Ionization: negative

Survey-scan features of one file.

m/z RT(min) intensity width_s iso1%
947.255 4.69 1.4e1 6 -
250.943 4.73 2.1e1 13 -
137.006 4.73 1.4e1 11 -
148.907 4.74 1.4e1 6 -
202.893 4.74 6.1e0 6 -
144.898 4.76 2.0e1 11 -
847.990 4.76 6.1e0 9 -
248.942 4.78 2.1e1 13 -
188.891 4.78 9.1e0 7 -
390.809 4.80 8.3e0 10 -
188.887 4.85 1.9e1 11 -
821.028 4.86 2.2e1 6 -
666.137 4.88 2.5e1 7 -
1067.141 4.88 2.4e1 7 -
189.891 4.90 1.7e1 9 -
1069.146 4.95 2.3e1 6 -
722.050 4.95 2.0e1 8 -
192.890 4.95 1.6e1 11 -
246.941 5.00 1.6e1 10 -
593.139 5.02 1.8e1 5 -
731.233 5.03 1.6e1 8 -
145.902 5.05 1.2e1 10 -
144.898 5.07 2.0e1 17 -
250.943 5.08 1.7e1 12 -
611.134 5.10 1.6e1 7 -
140.899 5.10 1.3e1 16 -
1197.301 5.12 1.8e1 5 -
246.938 5.12 1.6e1 13 -
146.935 5.12 8.2e0 6 -
220.833 5.14 8.1e0 6 -
302.790 5.15 1.2e1 9 -
270.861 5.15 1.0e1 5 -
102.954 5.15 9.1e0 11 -
308.787 5.17 1.1e1 16 -
791.269 5.19 1.7e1 8 -
392.837 5.20 6.1e0 12 -
145.899 5.22 1.6e1 32 -
218.827 5.24 7.9e0 23 -
759.239 5.31 1.8e1 13 -
401.800 5.31 6.2e0 6 -
